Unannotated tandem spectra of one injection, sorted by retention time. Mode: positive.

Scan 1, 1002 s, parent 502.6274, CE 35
# Ion m/z  Relative intensity
484.317  999
414.970  422
443.772  270
479.471  215
456.342  206
408.844  206
387.654  185
411.141  154
413.202  109
438.907  106

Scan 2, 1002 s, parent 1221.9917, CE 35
# Ion m/z  Relative intensity
1090.149  999
990.219  522
978.179  205
878.225  161
778.018  121
766.620  84
890.205  78
1091.327  59
1069.856  46
858.181  35

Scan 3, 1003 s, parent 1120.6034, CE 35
# Ion m/z  Relative intensity
778.268  999
723.923  804
890.196  487

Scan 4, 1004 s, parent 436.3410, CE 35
# Ion m/z  Relative intensity
391.068  999
390.367  108
418.016  41
149.029  40
278.987  36
419.190  21
396.039  18
362.143  15
394.796  14
260.807  11

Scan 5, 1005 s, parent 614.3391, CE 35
# Ion m/z  Relative intensity
596.020  999
578.117  422
526.272  299
595.251  246
529.041  206
600.039  180
568.386  169
577.021  141
576.025  83
570.738  73

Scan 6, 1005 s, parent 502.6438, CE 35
# Ion m/z  Relative intensity
485.358  999
457.397  836
291.239  799
483.760  607
432.020  498
441.785  429
366.879  390
461.025  360
444.399  255
456.696  255

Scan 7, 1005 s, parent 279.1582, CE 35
# Ion m/z  Relative intensity
204.867  999
237.970  318
148.985  246
260.909  179
166.936  96
250.885  46
233.297  27
243.301  22
223.106  16
251.784  14

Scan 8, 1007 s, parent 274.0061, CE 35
# Ion m/z  Relative intensity
256.271  999
233.018  744
255.168  469
250.986  255
203.192  222
173.039  164
228.200  145
123.159  142
174.925  141
230.236  133

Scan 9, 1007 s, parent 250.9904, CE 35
# Ion m/z  Relative intensity
232.949  999
209.992  231
174.987  207
209.016  129
117.045  94
136.139  92
180.953  76
235.076  69
180.093  68
226.988  66

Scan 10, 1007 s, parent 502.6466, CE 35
# Ion m/z  Relative intensity
461.083  999
484.068  879
378.003  877
439.811  691
386.825  500
467.736  476
462.194  457
475.829  447
438.896  443
376.854  432

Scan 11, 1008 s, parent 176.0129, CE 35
# Ion m/z  Relative intensity
157.894  999
134.997  882
147.090  193
148.062  161
130.024  116
152.878  84
160.044  73
149.024  51
133.981  45
117.001  26

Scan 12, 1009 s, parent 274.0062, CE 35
# Ion m/z  Relative intensity
233.031  999
255.956  704
255.240  678
245.955  249
250.982  196
163.171  186
133.063  149
247.180  127
198.237  105
204.186  103

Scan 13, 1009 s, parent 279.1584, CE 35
# Ion m/z  Relative intensity
205.038  999
149.062  705
166.999  404
261.113  385
238.077  180
251.061  141
257.882  109
236.195  41
256.088  40
219.012  34

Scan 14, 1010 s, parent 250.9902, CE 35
# Ion m/z  Relative intensity
233.028  999
210.065  302
174.892  145
136.130  105
222.943  91
117.144  79
208.922  78
235.077  74
236.025  64
180.031  61

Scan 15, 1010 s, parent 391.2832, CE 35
# Ion m/z  Relative intensity
149.060  999
150.062  559
346.992  548
279.901  501
373.933  423
348.692  382
375.123  237
276.227  230
278.930  185
346.172  124

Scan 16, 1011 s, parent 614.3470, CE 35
# Ion m/z  Relative intensity
443.008  999
595.952  953
555.032  763
572.471  523
540.319  481
567.671  350
590.187  231
568.895  126
573.286  94

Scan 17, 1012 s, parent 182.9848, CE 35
# Ion m/z  Relative intensity
141.863  999
165.010  26

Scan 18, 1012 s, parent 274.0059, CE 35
# Ion m/z  Relative intensity
232.985  999
255.982  779
255.249  537
250.857  190
228.229  154
161.055  137
196.149  133
252.967  127
230.105  124
231.020  76

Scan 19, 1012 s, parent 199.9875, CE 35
# Ion m/z  Relative intensity
158.864  999
182.090  62
97.061  26
111.084  26
83.975  23
68.959  16
94.087  16
112.096  12
93.019  12
96.004  11

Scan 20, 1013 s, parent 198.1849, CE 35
# Ion m/z  Relative intensity
97.033  999
83.015  825
121.034  665
107.072  631
95.043  610
92.997  525
69.052  498
81.049  492
180.142  470
157.014  415

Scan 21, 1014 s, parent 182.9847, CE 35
# Ion m/z  Relative intensity
141.863  999
165.053  28
159.868  14

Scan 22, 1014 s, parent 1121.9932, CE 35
# Ion m/z  Relative intensity
990.157  999
878.065  346
890.180  331
991.160  211
970.138  114
767.092  110
665.961  105
778.010  104
766.070  80
858.282  62

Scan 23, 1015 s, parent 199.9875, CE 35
# Ion m/z  Relative intensity
158.869  999
181.819  109
111.004  29
83.043  18
108.023  16
111.984  16
84.053  13
82.065  11

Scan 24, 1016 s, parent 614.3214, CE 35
# Ion m/z  Relative intensity
596.691  999
567.681  689
584.206  595
608.063  389
586.939  304
604.814  292
602.824  286
357.942  279
599.811  257
605.560  222

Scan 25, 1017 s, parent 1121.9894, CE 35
# Ion m/z  Relative intensity
990.111  999
890.295  659
878.195  375
991.227  150
778.159  142
790.053  124
757.880  123
891.218  105
879.510  85
553.858  71

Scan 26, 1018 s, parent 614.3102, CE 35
# Ion m/z  Relative intensity
595.568  999
574.685  689
356.347  612
572.817  511
497.596  316
568.035  315
578.806  292
552.835  280
585.886  252
297.141  242

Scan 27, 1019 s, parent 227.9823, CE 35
# Ion m/z  Relative intensity
186.854  999
210.150  151
200.076  31
219.082  27
204.837  20
109.133  18
212.124  16
136.006  12

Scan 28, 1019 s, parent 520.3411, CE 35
# Ion m/z  Relative intensity
501.815  999
503.115  765
474.990  556
473.693  493
483.883  471
478.653  458
460.983  340
309.323  319
446.207  297
499.950  228

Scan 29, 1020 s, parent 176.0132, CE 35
# Ion m/z  Relative intensity
134.993  999
157.986  938
152.885  127
136.984  101
130.065  97
155.146  96
148.962  80
147.926  69
133.036  69
132.095  24

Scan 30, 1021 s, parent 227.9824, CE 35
# Ion m/z  Relative intensity
186.886  999
210.035  77
200.066  30
204.882  23
211.059  20
212.069  15
135.166  12
100.075  10

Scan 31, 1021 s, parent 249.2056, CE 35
# Ion m/z  Relative intensity
173.021  999
114.941  298
231.056  230
193.105  138
207.956  134
117.006  126
203.217  83
175.172  52
208.984  50
101.067  44

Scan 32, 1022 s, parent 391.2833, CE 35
# Ion m/z  Relative intensity
148.980  999
279.995  988
374.011  873
149.948  551
350.829  401
346.174  399
302.945  322
166.955  287
347.242  224
168.011  224

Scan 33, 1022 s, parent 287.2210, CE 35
# Ion m/z  Relative intensity
269.143  999
225.081  313
245.994  278
222.878  215
271.062  183
247.027  178
177.157  168
175.159  166
242.921  149
269.962  104

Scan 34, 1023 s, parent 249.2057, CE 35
# Ion m/z  Relative intensity
173.047  999
231.128  296
114.842  279
116.989  174
174.954  164
203.026  94
193.201  91
221.146  82
100.941  60
191.122  58

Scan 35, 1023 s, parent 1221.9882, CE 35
# Ion m/z  Relative intensity
1090.129  999
989.986  426
878.021  252
978.215  206
890.197  155
778.203  103
1091.208  77
666.210  50
746.016  48
958.361  47

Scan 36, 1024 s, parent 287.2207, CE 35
# Ion m/z  Relative intensity
269.057  999
245.843  607
224.981  448
268.288  429
270.952  231
269.938  159
187.018  113
213.058  106
124.097  93
246.982  92

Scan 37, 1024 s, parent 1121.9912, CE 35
# Ion m/z  Relative intensity
990.098  999
890.060  477
878.199  251
778.214  178
991.259  177
678.272  111
790.335  83
746.363  44
1051.590  43
758.244  39

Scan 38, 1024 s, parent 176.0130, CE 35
# Ion m/z  Relative intensity
158.075  999
135.011  942
130.038  130
155.117  99
152.979  91
164.184  73
148.077  57
130.992  48
148.862  38
133.953  28

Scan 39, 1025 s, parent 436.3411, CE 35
# Ion m/z  Relative intensity
391.105  999
417.959  82
149.100  57
419.199  34
394.990  27
167.047  25
278.904  22
424.255  16
409.171  15
389.657  15

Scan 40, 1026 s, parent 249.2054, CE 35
# Ion m/z  Relative intensity
172.995  999
230.962  396
114.986  370
175.000  143
192.960  129
116.929  129
203.053  96
208.824  67
204.924  57
220.982  43

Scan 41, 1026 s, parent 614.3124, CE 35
# Ion m/z  Relative intensity
591.632  999
596.735  468
595.838  452
509.377  376
541.777  330
559.955  315
264.987  269
490.653  242
582.801  217
516.815  165

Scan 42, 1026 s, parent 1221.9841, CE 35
# Ion m/z  Relative intensity
1090.114  999
990.126  459
877.860  182
890.144  132
1091.188  112
978.213  97
778.134  75
979.076  68
766.197  68
970.420  55

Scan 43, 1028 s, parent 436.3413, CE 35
# Ion m/z  Relative intensity
391.125  999
417.801  58
394.697  30
418.957  23
259.870  20
399.734  15
278.922  15
149.003  13
378.162  13
412.387  10

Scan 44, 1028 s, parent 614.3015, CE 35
# Ion m/z  Relative intensity
595.535  999
596.527  880
535.703  545
570.961  531
270.813  514
327.795  417
522.689  272
558.794  272
567.625  245
522.079  222

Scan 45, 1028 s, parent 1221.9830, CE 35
# Ion m/z  Relative intensity
1090.159  999
990.168  542
878.264  270
890.097  249
978.231  161
766.276  87
879.228  86
778.118  70
554.122  59
891.321  45

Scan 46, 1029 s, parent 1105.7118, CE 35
# Ion m/z  Relative intensity
1090.621  999

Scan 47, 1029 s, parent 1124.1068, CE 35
# Ion m/z  Relative intensity
992.244  999
991.135  839
768.207  299
878.168  210

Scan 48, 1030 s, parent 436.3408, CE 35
# Ion m/z  Relative intensity
391.180  999
418.076  54
149.079  38
279.158  27
363.948  26
260.125  21
167.017  19
258.231  17
394.832  16
417.250  15

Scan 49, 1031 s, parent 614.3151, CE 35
# Ion m/z  Relative intensity
500.167  999
596.199  982
577.761  939
570.557  730
588.698  614
597.619  548
572.864  527
521.214  375
575.955  343
585.959  342

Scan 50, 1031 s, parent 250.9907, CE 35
# Ion m/z  Relative intensity
232.985  999
174.906  475
210.038  376
236.106  200
208.900  182
136.156  151
180.234  124
228.006  85
223.028  83
227.050  83

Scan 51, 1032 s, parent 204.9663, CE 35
# Ion m/z  Relative intensity
163.992  999
158.971  605
149.033  590
187.008  568
189.942  466
162.958  369
160.955  336
177.056  279
181.943  257
181.208  77

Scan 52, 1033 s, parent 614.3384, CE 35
# Ion m/z  Relative intensity
595.615  999
596.290  803
586.775  793
594.201  650
604.902  625
606.296  581
310.783  460
568.171  410
545.143  405
598.048  308

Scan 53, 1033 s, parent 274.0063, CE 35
# Ion m/z  Relative intensity
256.055  999
255.128  690
232.967  423
246.108  272
245.130  230
217.226  224
163.099  173
81.084  173
259.947  150
168.927  148

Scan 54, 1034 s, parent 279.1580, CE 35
# Ion m/z  Relative intensity
204.815  999
148.950  282
237.774  271
260.881  172
166.956  150
200.973  33
243.275  29
263.973  27
219.007  26
252.106  19

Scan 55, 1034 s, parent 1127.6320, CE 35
# Ion m/z  Relative intensity
1109.562  999

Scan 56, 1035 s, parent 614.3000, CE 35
# Ion m/z  Relative intensity
596.264  999
597.027  624
573.878  573
358.179  561
554.930  492
605.576  435
594.302  398
584.701  389
598.880  387
572.574  383

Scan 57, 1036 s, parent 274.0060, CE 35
# Ion m/z  Relative intensity
255.729  999
232.961  834
251.037  282
217.200  257
177.206  171
170.914  150
175.193  137
253.052  123
163.135  116
148.933  114

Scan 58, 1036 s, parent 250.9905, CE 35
# Ion m/z  Relative intensity
233.027  999
210.020  332
208.934  220
174.982  149
227.918  115
116.867  108
204.813  80
174.087  67
235.086  66
234.238  53

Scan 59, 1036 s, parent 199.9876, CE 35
# Ion m/z  Relative intensity
158.845  999
181.997  78
111.053  46
112.084  22
84.103  18
72.062  16
108.023  14

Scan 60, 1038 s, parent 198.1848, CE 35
# Ion m/z  Relative intensity
96.955  999
82.981  844
107.037  642
68.954  566
94.992  527
121.087  518
81.050  428
157.031  410
111.040  393
99.967  343

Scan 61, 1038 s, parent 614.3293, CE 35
# Ion m/z  Relative intensity
534.738  999
573.138  916
596.356  794
577.339  692
586.102  555
606.512  518
554.954  484
567.996  480
597.008  389
590.592  348

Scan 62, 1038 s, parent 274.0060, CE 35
# Ion m/z  Relative intensity
255.965  999
232.837  863
255.192  487
228.142  311
177.077  169
214.191  99
137.091  94
176.101  84
218.240  84
142.879  82

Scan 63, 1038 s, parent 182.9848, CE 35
# Ion m/z  Relative intensity
141.852  999
164.886  26
159.884  16

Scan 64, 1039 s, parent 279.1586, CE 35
# Ion m/z  Relative intensity
204.891  999
237.836  264
167.058  263
261.024  218
148.971  148
236.898  48
201.134  39
264.169  31
251.935  30
255.778  21

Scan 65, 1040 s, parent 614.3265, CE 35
# Ion m/z  Relative intensity
596.034  999
542.738  734
541.202  596
604.977  576
496.081  568
568.455  419
570.671  361
554.547  330
596.938  308
265.306  273

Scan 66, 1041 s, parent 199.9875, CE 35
# Ion m/z  Relative intensity
158.959  999
181.909  93
111.020  33
98.027  18
69.012  16
84.062  15
100.931  14
114.051  13
157.146  11
114.990  11

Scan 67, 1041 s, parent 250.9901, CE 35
# Ion m/z  Relative intensity
233.056  999
210.022  330
235.016  240
174.934  216
208.949  190
222.825  169
227.865  80
180.151  68
136.154  67
117.011  59

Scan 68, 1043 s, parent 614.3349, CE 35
# Ion m/z  Relative intensity
597.024  999
546.906  668
595.648  529
597.710  348
539.118  264
568.004  255
577.957  235
551.766  215
339.212  196
549.728  190

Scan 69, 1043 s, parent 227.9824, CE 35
# Ion m/z  Relative intensity
186.882  999
210.047  102
212.094  59
210.949  45
204.891  31
209.140  24
171.117  19
121.086  19
199.957  17
106.968  15

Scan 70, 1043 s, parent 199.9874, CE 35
# Ion m/z  Relative intensity
158.988  999
182.111  78
111.075  37
68.890  22
108.075  15
111.940  15
81.085  15
83.988  14
96.032  13
94.047  12

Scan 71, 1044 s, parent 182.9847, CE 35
# Ion m/z  Relative intensity
141.842  999
164.954  31

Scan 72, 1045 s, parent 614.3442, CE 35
# Ion m/z  Relative intensity
595.950  999
569.621  384
572.823  369
599.470  272
526.060  258
586.416  186
508.594  166
534.291  111
597.975  93
525.116  82

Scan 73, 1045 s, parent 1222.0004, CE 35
# Ion m/z  Relative intensity
1090.196  999
990.134  447
878.301  223
978.217  183
889.896  123
1091.239  112
958.085  72
1176.554  52
979.105  49
866.283  49

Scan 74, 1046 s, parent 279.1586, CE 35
# Ion m/z  Relative intensity
204.894  999
237.754  465
148.960  368
260.989  230
166.991  189
223.101  48
201.156  44
233.185  26
263.900  25
165.168  20

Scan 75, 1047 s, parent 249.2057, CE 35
# Ion m/z  Relative intensity
173.056  999
115.061  317
231.076  249
203.094  104
117.069  85
209.009  78
175.124  70
221.099  65
207.911  63
100.856  47

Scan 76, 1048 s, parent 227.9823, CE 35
# Ion m/z  Relative intensity
186.924  999
210.072  83
211.945  50
200.135  24
120.983  20
185.063  15
191.030  14
180.973  13
102.084  13

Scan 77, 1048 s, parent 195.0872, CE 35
# Ion m/z  Relative intensity
137.992  999
176.964  460
110.028  45
88.937  34
151.138  34
178.971  31
132.937  29
163.092  25
153.955  20
167.131  19

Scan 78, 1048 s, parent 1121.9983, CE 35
# Ion m/z  Relative intensity
990.155  999
890.022  364
991.190  156
878.216  149
778.158  100
971.009  60
858.259  54
879.085  47
779.054  44
757.893  43

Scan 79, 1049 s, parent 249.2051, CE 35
# Ion m/z  Relative intensity
172.952  999
114.938  245
231.044  191
117.010  121
207.807  76
203.110  68
193.115  67
174.988  48
133.086  46
204.759  41

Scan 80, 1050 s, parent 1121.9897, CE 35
# Ion m/z  Relative intensity
990.119  999
890.179  263
878.051  233
991.114  127
778.125  116
891.096  76
858.193  67
870.436  54
879.048  47
766.265  44

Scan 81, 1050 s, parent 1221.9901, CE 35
# Ion m/z  Relative intensity
1090.110  999
990.152  915
878.125  273
890.191  243
978.165  224
766.058  161
778.069  134
1091.089  131
866.331  97
878.925  95

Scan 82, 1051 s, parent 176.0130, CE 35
# Ion m/z  Relative intensity
157.986  999
135.014  756
153.015  109
130.084  69
136.940  62
132.981  57
144.972  32
161.073  24
159.937  23
148.923  21

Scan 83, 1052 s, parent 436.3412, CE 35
# Ion m/z  Relative intensity
391.076  999
417.975  71
395.111  44
419.089  41
390.072  33
412.908  32
427.822  19
362.824  14
410.024  13
148.991  13

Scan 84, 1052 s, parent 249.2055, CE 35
# Ion m/z  Relative intensity
173.109  999
231.036  364
114.967  273
174.870  179
203.125  129
116.847  127
193.132  64
101.067  57
208.980  56
207.928  54

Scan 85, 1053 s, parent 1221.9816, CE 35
# Ion m/z  Relative intensity
1090.123  999
990.222  509
978.092  283
878.045  210
890.109  141
778.024  134
766.057  87
1091.064  47
634.567  38
655.059  38

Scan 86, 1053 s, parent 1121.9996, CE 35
# Ion m/z  Relative intensity
990.248  999
878.233  352
890.054  328
991.201  199
778.269  77
891.149  69
678.065  68
879.176  68
777.603  67
422.179  44

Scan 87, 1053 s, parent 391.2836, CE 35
# Ion m/z  Relative intensity
149.031  999
166.998  307
150.116  254
279.956  193
168.082  170
346.022  150
227.166  150
336.941  132
374.026  118
279.031  113

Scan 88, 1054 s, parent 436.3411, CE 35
# Ion m/z  Relative intensity
390.996  999
417.817  40
394.966  27
418.726  24
399.460  15
306.154  15
346.667  14
260.797  13
398.801  11
391.681  10

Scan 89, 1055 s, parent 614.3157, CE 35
# Ion m/z  Relative intensity
595.793  999
572.922  320
567.760  205
597.484  185
551.460  150
600.186  131
534.731  125
600.841  111
544.961  103
538.361  99

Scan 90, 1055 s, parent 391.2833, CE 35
# Ion m/z  Relative intensity
148.964  999
149.975  536
373.903  249
350.750  233
166.983  224
279.990  147
222.282  117
278.897  109
374.773  95
363.951  77

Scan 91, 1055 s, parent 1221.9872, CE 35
# Ion m/z  Relative intensity
1090.143  999
990.316  568
878.243  268
890.257  213
978.180  188
1091.212  145
778.300  95
765.978  71
991.343  67
879.262  64

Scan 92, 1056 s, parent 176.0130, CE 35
# Ion m/z  Relative intensity
158.004  999
134.994  785
147.902  140
152.865  120
130.014  104
136.845  73
166.116  40
154.973  33
131.862  24
159.002  16

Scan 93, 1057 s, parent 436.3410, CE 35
# Ion m/z  Relative intensity
391.058  999
395.057  69
417.834  57
149.121  38
317.040  15
414.682  15
399.744  12
260.281  11
393.060  11
389.684  10

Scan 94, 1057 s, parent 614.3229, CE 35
# Ion m/z  Relative intensity
595.772  999
572.849  365
599.307  272
604.642  247
463.404  230
608.709  213
542.023  182
578.928  157
612.213  154
611.412  150

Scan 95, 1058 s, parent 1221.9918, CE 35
# Ion m/z  Relative intensity
1090.176  999
990.152  554
978.121  262
890.056  255
878.142  242
979.319  109
766.276  84
1091.245  55
879.095  52
866.107  45

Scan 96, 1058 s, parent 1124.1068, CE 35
# Ion m/z  Relative intensity
879.756  999
646.108  693
992.349  650
1088.738  509

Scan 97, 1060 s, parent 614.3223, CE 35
# Ion m/z  Relative intensity
599.852  999
572.846  878
583.968  714
596.748  522
595.523  358
571.346  358
524.076  225
578.003  110

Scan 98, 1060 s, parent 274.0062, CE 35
# Ion m/z  Relative intensity
232.881  999
256.043  619
255.309  297
217.073  181
250.862  170
227.919  154
210.094  111
246.271  95
201.202  84
180.852  80

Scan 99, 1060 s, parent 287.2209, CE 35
# Ion m/z  Relative intensity
268.836  999
224.918  247
246.011  199
207.166  135
270.715  124
163.022  112
259.086  102
187.233  93
223.051  90
199.215  75

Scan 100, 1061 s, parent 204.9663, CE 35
# Ion m/z  Relative intensity
164.006  999
187.060  729
158.949  628
148.953  622
189.955  621
132.981  386
176.858  353
160.993  262
182.007  182
180.968  114

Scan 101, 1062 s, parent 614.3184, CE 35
# Ion m/z  Relative intensity
595.708  999
586.546  460
593.706  337
592.699  262
570.686  251
596.785  245
567.810  140
587.155  139
561.803  134
587.941  80

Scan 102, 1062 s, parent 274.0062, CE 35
# Ion m/z  Relative intensity
256.173  999
233.025  761
255.266  747
229.864  496
177.018  338
217.950  292
244.996  281
231.159  270
217.216  255
260.241  212

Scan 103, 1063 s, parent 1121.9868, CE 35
# Ion m/z  Relative intensity
990.121  999
890.289  272
878.061  177
778.166  140
991.035  76
879.190  71
790.161  51
970.191  45
779.094  44
891.314  40

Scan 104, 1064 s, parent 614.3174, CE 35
# Ion m/z  Relative intensity
596.090  999
568.550  484
567.740  327
590.359  314
573.068  314
517.802  311
534.798  273
497.076  237
479.042  237
526.814  202

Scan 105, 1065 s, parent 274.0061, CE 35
# Ion m/z  Relative intensity
255.268  999
256.045  916
232.908  840
250.963  328
201.942  206
149.123  189
246.031  179
244.137  155
217.146  128
271.158  120

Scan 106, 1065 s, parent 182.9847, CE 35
# Ion m/z  Relative intensity
141.955  999
159.851  28
164.995  25

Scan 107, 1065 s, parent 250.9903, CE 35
# Ion m/z  Relative intensity
232.938  999
209.932  387
174.967  361
208.895  288
136.933  93
173.875  82
223.013  81
236.070  77
235.135  75
180.144  75

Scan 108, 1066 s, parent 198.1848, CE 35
# Ion m/z  Relative intensity
97.028  999
83.038  786
106.977  621
81.030  536
95.077  513
92.926  435
69.031  424
121.026  423
180.112  399
99.932  371

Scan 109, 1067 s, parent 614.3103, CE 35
# Ion m/z  Relative intensity
405.416  999
603.682  839
567.851  527
557.251  420
587.068  419
569.792  414
539.310  398
353.362  339
518.282  320
568.817  266

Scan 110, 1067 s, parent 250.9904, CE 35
# Ion m/z  Relative intensity
232.909  999
210.000  286
174.955  226
208.937  214
136.075  185
234.870  148
223.095  112
180.025  91
191.171  65
174.172  51

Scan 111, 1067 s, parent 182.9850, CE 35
# Ion m/z  Relative intensity
141.964  999
165.045  25
159.821  22

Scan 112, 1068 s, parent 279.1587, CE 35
# Ion m/z  Relative intensity
205.032  999
237.798  549
260.927  292
166.894  262
148.936  222
252.914  33
236.004  28
232.978  21
191.079  17
157.181  17

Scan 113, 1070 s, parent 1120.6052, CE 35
# Ion m/z  Relative intensity
990.497  999
1105.294  652

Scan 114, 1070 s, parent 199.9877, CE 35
# Ion m/z  Relative intensity
158.870  999
181.940  79
111.084  34
122.110  23
84.063  21
100.092  20
98.109  18
97.068  17
92.969  16
82.993  16

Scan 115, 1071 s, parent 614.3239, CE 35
# Ion m/z  Relative intensity
597.090  999
568.289  978
570.711  474
572.769  441
573.854  436
585.368  380
554.997  373
526.160  361
539.478  297
535.238  277

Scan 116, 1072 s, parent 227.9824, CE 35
# Ion m/z  Relative intensity
186.949  999
210.030  68
171.138  18
170.019  15
208.965  14
154.144  10
120.980  10

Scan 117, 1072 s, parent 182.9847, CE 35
# Ion m/z  Relative intensity
141.854  999
164.949  32
139.043  11

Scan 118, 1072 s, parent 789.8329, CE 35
# Ion m/z  Relative intensity
746.480  999
754.984  605
780.632  548
764.352  531
772.745  413
771.818  227
733.769  179

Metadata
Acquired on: LTQ-FT (Thermo Fisher Scientific)
Sample: blank injection
Study: LC-MS analysis of parsley
